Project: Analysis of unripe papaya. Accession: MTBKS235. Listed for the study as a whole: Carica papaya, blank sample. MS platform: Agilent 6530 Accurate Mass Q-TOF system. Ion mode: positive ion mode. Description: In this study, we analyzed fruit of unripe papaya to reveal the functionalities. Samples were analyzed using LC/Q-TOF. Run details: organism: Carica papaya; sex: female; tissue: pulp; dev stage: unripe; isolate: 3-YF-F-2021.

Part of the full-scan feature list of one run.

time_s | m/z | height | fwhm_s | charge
144 | 227.039 | 3.5e3 | 8 | -
144 | 263.014 | 2.5e3 | 1 | -
144 | 259.090 | 1.8e3 | 5 | -
144 | 449.038 | 1.8e3 | 6 | -
144 | 212.024 | 1.6e3 | 7 | -
144 | 215.054 | 1.6e3 | 4 | -
144 | 184.978 | 1.6e3 | 2 | -
144 | 258.992 | 1.5e3 | 5 | -
144 | 333.960 | 2.5e3 | 7 | -
144 | 334.968 | 2.4e3 | 9 | -
144 | 263.130 | 1.8e3 | 2 | -
144 | 136.023 | 1.6e3 | 4 | -
144 | 211.024 | 2.3e3 | 5 | -
144 | 388.989 | 1.6e3 | 2 | -
144 | 453.016 | 1.4e3 | 3 | -
144 | 243.061 | 3.1e3 | 8 | -
144 | 310.110 | 2.1e3 | 5 | -
144 | 101.019 | 2.0e3 | 11 | -
145 | 152.021 | 3.4e3 | 1 | -
145 | 318.997 | 3.4e3 | 5 | -
145 | 275.095 | 1.4e3 | 3 | -
145 | 294.106 | 1.3e3 | 2 | -
145 | 471.078 | 1.8e3 | 3 | -
145 | 296.117 | 1.8e3 | 5 | -
146 | 131.001 | 3.1e3 | 9 | -
146 | 437.036 | 2.2e3 | 14 | -
146 | 263.128 | 1.5e3 | 2 | -
146 | 211.028 | 1.7e3 | 3 | -
146 | 146.024 | 1.9e3 | 3 | -
146 | 207.055 | 1.6e3 | 2 | -
146 | 207.052 | 1.9e3 | 3 | -
146 | 184.071 | 1.8e3 | 13 | -
146 | 151.036 | 1.7e3 | 4 | -
146 | 225.071 | 1.4e3 | 1 | -
147 | 301.009 | 1.4e3 | 8 | -
147 | 254.967 | 3.5e3 | 13 | -
147 | 217.021 | 1.5e3 | 3 | -
147 | 247.031 | 1.4e3 | 3 | -
147 | 94.999 | 1.3e3 | 15 | -
147 | 306.996 | 4.1e3 | 8 | -
147 | 388.988 | 1.9e3 | 7 | -
147 | 435.027 | 1.9e3 | 5 | 1
148 | 369.009 | 3.8e3 | 12 | -
148 | 215.045 | 1.7e3 | 3 | -
148 | 137.023 | 1.5e3 | 5 | -
148 | 154.005 | 3.8e3 | 5 | -
148 | 158.974 | 1.4e3 | 2 | -
148 | 168.014 | 1.4e3 | 4 | -
149 | 219.025 | 2.2e3 | 5 | -
149 | 143.035 | 2.0e3 | 10 | -
149 | 176.108 | 1.8e3 | 5 | -
149 | 126.039 | 1.5e3 | 6 | -
149 | 113.964 | 3.2e3 | 17 | -
149 | 263.015 | 2.4e3 | 11 | -
149 | 160.031 | 2.1e3 | 4 | -
149 | 338.063 | 1.8e3 | 7 | -
149 | 247.035 | 1.7e3 | 3 | -
149 | 441.017 | 1.3e3 | 8 | -
149 | 174.077 | 1.5e3 | 2 | -
149 | 200.038 | 1.4e3 | 1 | -
149 | 238.087 | 1.3e3 | 2 | -
149 | 471.087 | 2.2e3 | 5 | -
149 | 214.001 | 1.3e3 | 6 | -
150 | 114.053 | 1.6e3 | 6 | -
150 | 154.009 | 2.9e3 | 1 | -
150 | 146.025 | 2.4e3 | 2 | -
150 | 148.061 | 2.3e3 | 8 | -
150 | 82.014 | 1.9e3 | 7 | -
150 | 334.968 | 1.7e3 | 6 | -
150 | 198.024 | 3.9e3 | 21 | -
150 | 215.046 | 1.8e3 | 1 | -
150 | 129.014 | 1.5e3 | 1 | -
150 | 203.000 | 3.0e3 | 17 | -
150 | 250.039 | 2.3e3 | 3 | -
150 | 136.024 | 1.7e3 | 13 | -
150 | 296.117 | 1.4e3 | 3 | -
151 | 237.972 | 1.5e3 | 2 | -
151 | 161.040 | 1.3e3 | 2 | -
151 | 126.042 | 1.7e3 | 4 | -
151 | 149.952 | 1.5e3 | 2 | -
151 | 217.023 | 1.3e3 | 4 | -
151 | 150.057 | 3.2e3 | 11 | -
152 | 158.974 | 1.7e3 | 2 | -
152 | 338.064 | 1.6e3 | 3 | -
152 | 130.999 | 2.5e3 | 2 | -
152 | 151.041 | 1.9e3 | 5 | -
152 | 207.053 | 1.7e3 | 5 | -
152 | 353.039 | 1.5e3 | 2 | -
152 | 168.050 | 1.5e3 | 2 | -
152 | 243.057 | 2.5e3 | 2 | -
152 | 157.008 | 1.9e3 | 5 | -
152 | 128.955 | 1.3e3 | 2 | -
152 | 219.025 | 2.4e3 | 10 | -
152 | 162.075 | 1.8e3 | 5 | -
152 | 122.964 | 1.7e3 | 10 | -
152 | 199.023 | 1.3e3 | 3 | -
152 | 250.127 | 1.3e3 | 3 | -
153 | 277.031 | 1.7e3 | 15 | -
153 | 160.026 | 1.5e3 | 3 | -
153 | 231.007 | 1.3e3 | 3 | -
153 | 143.033 | 1.9e3 | 2 | -
153 | 144.063 | 1.8e3 | 14 | -
153 | 158.001 | 1.3e3 | 4 | -
154 | 157.013 | 1.8e3 | 2 | -
154 | 353.037 | 1.4e3 | 4 | -
154 | 186.073 | 1.3e3 | 11 | -
154 | 149.954 | 1.3e3 | 2 | -
154 | 128.950 | 2.0e3 | 3 | -
155 | 130.082 | 1.4e3 | 8 | -
155 | 221.064 | 2.4e3 | 10 | -
155 | 184.978 | 1.3e3 | 3 | -
155 | 139.052 | 1.5e3 | 2 | -
156 | 162.073 | 1.6e3 | 4 | -
156 | 157.011 | 1.5e3 | 3 | -
157 | 184.977 | 1.9e3 | 6 | -
157 | 296.119 | 1.4e3 | 3 | -
157 | 242.085 | 3.0e3 | 6 | -
157 | 315.018 | 2.2e3 | 6 | -
157 | 227.038 | 2.9e3 | 7 | -
157 | 250.036 | 2.4e3 | 3 | -
157 | 130.047 | 2.3e3 | 9 | -
157 | 143.030 | 1.9e3 | 4 | -
157 | 158.000 | 1.6e3 | 3 | -
158 | 251.064 | 1.9e3 | 8 | -
158 | 160.022 | 1.3e3 | 4 | -
158 | 365.034 | 1.3e3 | 4 | -
158 | 277.033 | 1.5e3 | 3 | -
158 | 151.041 | 2.4e3 | 2 | -
158 | 183.050 | 1.5e3 | 1 | -
159 | 922.010 | 1.6e3 | 2 | -
159 | 115.038 | 1.5e3 | 3 | -
159 | 365.038 | 1.4e3 | 2 | -
159 | 128.952 | 2.1e3 | 7 | -
159 | 198.028 | 1.6e3 | 3 | -
159 | 242.135 | 2.1e3 | 5 | -
159 | 226.011 | 1.3e3 | 2 | -
159 | 227.147 | 1.3e3 | 1 | -
159 | 250.039 | 2.2e3 | 5 | -
159 | 175.025 | 1.4e3 | 5 | -
159 | 179.048 | 1.3e3 | 3 | -
160 | 112.006 | 1.5e3 | 4 | -
160 | 263.015 | 1.4e3 | 3 | -
160 | 221.064 | 1.4e3 | 15 | -
161 | 248.105 | 1.5e3 | 3 | -
161 | 221.062 | 1.5e3 | 2 | -
161 | 152.028 | 1.4e3 | 2 | -
161 | 224.077 | 3.3e3 | 5 | -
161 | 129.018 | 2.5e3 | 7 | -
161 | 249.044 | 2.1e3 | 6 | -
161 | 157.012 | 1.5e3 | 8 | -
161 | 210.055 | 3.8e3 | 3 | -
161 | 470.142 | 3.1e3 | 7 | -
162 | 277.103 | 1.4e3 | 4 | -
162 | 219.023 | 1.5e3 | 2 | -
162 | 158.002 | 2.0e3 | 5 | -
162 | 312.112 | 1.8e3 | 3 | -
162 | 308.228 | 1.5e3 | 4 | -
162 | 130.966 | 1.3e3 | 2 | -
162 | 168.049 | 2.2e3 | 13 | -
163 | 144.064 | 1.5e3 | 5 | -
163 | 264.108 | 1.3e3 | 4 | -
163 | 310.098 | 2.4e3 | 4 | -
163 | 249.048 | 2.2e3 | 2 | -
163 | 179.047 | 1.9e3 | 4 | -
163 | 128.029 | 1.5e3 | 5 | -
163 | 122.965 | 1.9e3 | 8 | -
163 | 96.961 | 1.9e3 | 10 | -
163 | 128.955 | 1.4e3 | 1 | -
163 | 175.975 | 1.3e3 | 3 | -
163 | 152.033 | 2.0e3 | 6 | -
163 | 112.009 | 1.4e3 | 1 | -
164 | 149.953 | 2.2e3 | 4 | -
164 | 182.981 | 1.4e3 | 3 | -
164 | 261.066 | 2.3e3 | 2 | -
164 | 129.019 | 3.0e3 | 11 | -
164 | 175.021 | 1.8e3 | 6 | -
164 | 128.952 | 1.3e3 | 2 | -
165 | 224.078 | 2.3e3 | 3 | -
165 | 337.157 | 2.1e3 | 2 | -
165 | 312.109 | 1.4e3 | 2 | -
165 | 344.131 | 2.8e3 | 3 | -
165 | 280.992 | 1.4e3 | 7 | -
166 | 163.063 | 2.1e3 | 2 | -
166 | 128.958 | 1.8e3 | 2 | -
167 | 266.128 | 4.0e3 | 2 | -
167 | 85.031 | 2.5e3 | 1 | -
167 | 249.052 | 2.5e3 | 1 | -
167 | 122.968 | 1.8e3 | 2 | -
167 | 113.965 | 1.6e3 | 3 | -
167 | 182.984 | 1.3e3 | 2 | -
167 | 168.053 | 2.3e3 | 2 | -
167 | 147.078 | 1.7e3 | 2 | -
168 | 175.106 | 3.5e3 | 6 | -
168 | 295.112 | 3.4e3 | 3 | -
168 | 200.126 | 1.8e3 | 3 | -
168 | 163.058 | 1.8e3 | 4 | -
168 | 150.056 | 1.3e3 | 4 | -
168 | 202.999 | 2.0e3 | 7 | -
168 | 143.016 | 1.7e3 | 2 | -
168 | 277.032 | 1.6e3 | 4 | -
168 | 151.036 | 3.7e3 | 11 | -
168 | 210.051 | 3.3e3 | 2 | -
168 | 189.038 | 3.0e3 | 6 | -
168 | 261.067 | 2.7e3 | 3 | -
168 | 344.131 | 2.3e3 | 4 | -
168 | 122.964 | 1.9e3 | 6 | -
168 | 224.079 | 1.9e3 | 3 | -
168 | 182.980 | 1.6e3 | 2 | -
169 | 84.960 | 2.3e3 | 19 | -
169 | 203.051 | 2.9e3 | 4 | -
169 | 168.049 | 2.4e3 | 4 | -
169 | 189.121 | 1.7e3 | 7 | -
169 | 151.948 | 1.4e3 | 4 | -
170 | 249.044 | 2.7e3 | 6 | -
171 | 130.967 | 1.6e3 | 13 | -
171 | 112.006 | 1.5e3 | 9 | -
171 | 224.082 | 1.7e3 | 1 | -
171 | 200.130 | 1.4e3 | 2 | -
171 | 344.140 | 1.7e3 | 1 | -
171 | 96.963 | 1.5e3 | 3 | -
171 | 219.030 | 1.4e3 | 1 | -
171 | 151.953 | 1.3e3 | 1 | -
172 | 143.011 | 1.7e3 | 2 | -
172 | 85.028 | 2.8e3 | 10 | -
172 | 256.105 | 3.5e3 | 1 | -
172 | 113.963 | 1.5e3 | 2 | -
172 | 226.142 | 3.7e3 | 2 | -
172 | 210.055 | 2.4e3 | 3 | -
172 | 125.985 | 2.3e3 | 2 | -
172 | 131.049 | 1.3e3 | 2 | -
173 | 344.131 | 1.9e3 | 1 | -
173 | 151.034 | 3.3e3 | 2 | -
173 | 251.067 | 3.2e3 | 3 | -
173 | 203.051 | 2.6e3 | 2 | -
173 | 158.002 | 2.3e3 | 9 | -
173 | 250.039 | 2.1e3 | 1 | -
173 | 128.952 | 1.7e3 | 6 | -
173 | 140.955 | 1.3e3 | 3 | -
174 | 147.073 | 1.3e3 | 3 | -
174 | 149.952 | 2.4e3 | 10 | -
174 | 97.972 | 3.0e3 | 5 | -
174 | 85.032 | 1.8e3 | 6 | -
174 | 97.969 | 3.1e3 | 23 | -
174 | 125.986 | 2.5e3 | 20 | -
174 | 128.955 | 1.6e3 | 2 | -
174 | 175.977 | 1.3e3 | 7 | -
175 | 307.092 | 3.3e3 | 2 | -
175 | 133.064 | 2.3e3 | 3 | -
175 | 143.008 | 1.6e3 | 3 | -
175 | 182.982 | 1.6e3 | 5 | -
175 | 266.122 | 2.3e3 | 3 | -
175 | 113.964 | 2.0e3 | 5 | -
175 | 96.961 | 1.5e3 | 3 | -
175 | 151.036 | 3.8e3 | 2 | -
175 | 249.045 | 2.1e3 | 1 | -
175 | 202.999 | 1.7e3 | 4 | -
175 | 112.005 | 1.6e3 | 3 | -
175 | 163.059 | 1.4e3 | 2 | -
175 | 130.967 | 1.4e3 | 3 | -
176 | 200.126 | 2.3e3 | 3 | -
176 | 175.107 | 2.0e3 | 2 | -
176 | 133.059 | 1.9e3 | 3 | -
176 | 150.057 | 3.0e3 | 3 | -
176 | 168.049 | 2.3e3 | 3 | -
177 | 113.970 | 1.3e3 | 2 | -
178 | 326.133 | 4.0e3 | 2 | 1
178 | 111.010 | 3.0e3 | 10 | -
178 | 287.989 | 3.0e3 | 2 | -
178 | 261.018 | 2.1e3 | 2 | -
178 | 189.043 | 1.6e3 | 2 | -
178 | 162.080 | 1.6e3 | 2 | -
178 | 246.167 | 1.5e3 | 2 | -
178 | 409.200 | 2.1e3 | 2 | -
178 | 84.049 | 1.6e3 | 2 | -
178 | 133.064 | 1.6e3 | 1 | -
178 | 116.074 | 1.5e3 | 2 | -
178 | 189.048 | 1.4e3 | 2 | -
178 | 139.006 | 4.1e3 | 4 | -
178 | 147.043 | 3.2e3 | 3 | -
178 | 200.060 | 2.7e3 | 2 | -
178 | 139.051 | 2.6e3 | 2 | -
178 | 218.145 | 2.2e3 | 2 | -
178 | 407.042 | 2.1e3 | 2 | -
178 | 193.136 | 1.8e3 | 2 | -
178 | 149.958 | 1.7e3 | 2 | -
178 | 84.045 | 1.6e3 | 3 | -
178 | 437.987 | 1.3e3 | 2 | -
179 | 123.048 | 3.6e3 | 2 | 1
179 | 219.141 | 2.4e3 | 2 | -
179 | 247.137 | 2.2e3 | 2 | -
179 | 228.156 | 2.2e3 | 3 | -
179 | 157.015 | 2.1e3 | 5 | -
179 | 450.129 | 1.9e3 | 2 | -
179 | 121.051 | 1.4e3 | 3 | -
179 | 119.054 | 1.4e3 | 1 | -
179 | 125.993 | 1.5e3 | 1 | -
179 | 184.138 | 3.0e3 | 2 | -
179 | 168.053 | 2.2e3 | 2 | -
180 | 258.136 | 3.1e3 | 3 | -
180 | 198.093 | 1.9e3 | 5 | -
180 | 434.235 | 2.1e3 | 2 | -
180 | 248.147 | 1.8e3 | 2 | -
180 | 122.967 | 1.7e3 | 2 | -
180 | 284.099 | 1.5e3 | 2 | -
180 | 131.049 | 1.4e3 | 2 | -
180 | 278.148 | 1.4e3 | 2 | -
181 | 87.099 | 3.2e3 | 3 | -
181 | 266.122 | 1.4e3 | 9 | -
181 | 176.053 | 1.9e3 | 4 | -
182 | 182.979 | 1.6e3 | 3 | -
182 | 175.106 | 1.7e3 | 8 | -
182 | 114.053 | 1.3e3 | 5 | -
183 | 133.061 | 1.7e3 | 9 | -
183 | 291.116 | 1.5e3 | 4 | -
183 | 180.085 | 2.1e3 | 8 | -
183 | 113.962 | 1.4e3 | 5 | -
184 | 128.951 | 1.5e3 | 3 | -
184 | 112.006 | 1.7e3 | 16 | -
184 | 420.105 | 1.4e3 | 6 | -
184 | 144.064 | 1.5e3 | 5 | -
185 | 202.998 | 1.7e3 | 7 | -
185 | 434.233 | 1.5e3 | 5 | -
186 | 156.137 | 1.5e3 | 5 | -
187 | 415.041 | 3.6e3 | 1 | -
187 | 434.239 | 1.6e3 | 4 | -
188 | 371.145 | 1.5e3 | 5 | -
188 | 85.028 | 1.7e3 | 15 | -
188 | 249.045 | 1.7e3 | 3 | -
189 | 198.097 | 2.2e3 | 9 | -
189 | 168.050 | 2.7e3 | 17 | -
189 | 149.952 | 2.5e3 | 27 | -
189 | 130.966 | 1.7e3 | 17 | -
189 | 261.142 | 1.4e3 | 4 | -
190 | 180.087 | 2.6e3 | 18 | -
190 | 129.021 | 1.6e3 | 5 | -
190 | 96.960 | 1.5e3 | 7 | -
190 | 125.986 | 3.0e3 | 27 | -
191 | 143.003 | 2.2e3 | 9 | -
191 | 203.000 | 1.6e3 | 8 | -
191 | 182.981 | 1.6e3 | 6 | -
192 | 128.953 | 1.4e3 | 18 | -
192 | 217.119 | 1.7e3 | 1 | -
192 | 133.063 | 1.4e3 | 6 | -
192 | 203.051 | 1.7e3 | 8 | -
193 | 217.117 | 2.3e3 | 4 | -
194 | 145.048 | 2.2e3 | 16 | -
194 | 151.096 | 3.3e3 | 6 | -
194 | 295.159 | 2.5e3 | 2 | -
194 | 112.008 | 1.9e3 | 4 | -
195 | 187.008 | 1.5e3 | 2 | -
195 | 275.012 | 1.3e3 | 2 | -
195 | 230.991 | 1.3e3 | 4 | -
195 | 199.044 | 2.5e3 | 5 | -
195 | 342.141 | 1.8e3 | 4 | -
195 | 113.963 | 1.7e3 | 10 | -
196 | 259.030 | 3.5e3 | 4 | -
196 | 156.980 | 2.6e3 | 6 | -
196 | 183.030 | 1.7e3 | 8 | -
196 | 203.139 | 1.7e3 | 3 | -
196 | 184.027 | 1.3e3 | 4 | -
196 | 143.000 | 1.3e3 | 2 | -
196 | 87.100 | 2.7e3 | 5 | -
196 | 127.026 | 3.4e3 | 1 | -
197 | 295.155 | 2.2e3 | 3 | -
197 | 134.106 | 1.5e3 | 4 | -
197 | 129.020 | 1.3e3 | 15 | -
197 | 203.139 | 1.8e3 | 2 | -
198 | 198.095 | 1.6e3 | 6 | -
198 | 189.123 | 1.3e3 | 4 | -
199 | 130.085 | 1.4e3 | 6 | -
200 | 182.981 | 1.3e3 | 3 | -
200 | 182.026 | 1.9e3 | 2 | -
201 | 112.006 | 2.1e3 | 9 | -
201 | 142.999 | 2.0e3 | 4 | -
201 | 203.049 | 1.5e3 | 9 | -
201 | 152.036 | 1.3e3 | 2 | -
202 | 130.964 | 1.6e3 | 5 | -
202 | 415.043 | 2.1e3 | 1 | -
202 | 417.040 | 1.3e3 | 1 | -
203 | 143.002 | 2.2e3 | 4 | -
203 | 182.980 | 1.7e3 | 5 | -
203 | 122.964 | 2.5e3 | 31 | -
203 | 342.187 | 1.5e3 | 5 | -
204 | 185.065 | 1.4e3 | 7 | -
206 | 130.965 | 1.9e3 | 5 | -
206 | 261.144 | 1.3e3 | 5 | -
206 | 149.951 | 2.5e3 | 2 | -
207 | 168.050 | 3.2e3 | 18 | -
207 | 125.984 | 3.0e3 | 3 | -
208 | 202.998 | 1.4e3 | 3 | -
208 | 182.979 | 1.6e3 | 4 | -
209 | 128.026 | 1.4e3 | 5 | -
209 | 146.081 | 1.3e3 | 7 | -
209 | 112.008 | 1.7e3 | 4 | -
210 | 249.046 | 1.4e3 | 19 | -
211 | 203.053 | 1.3e3 | 3 | -
211 | 122.966 | 1.8e3 | 1 | -
212 | 143.003 | 2.3e3 | 6 | -
212 | 175.979 | 1.3e3 | 4 | -
212 | 182.980 | 1.5e3 | 3 | -
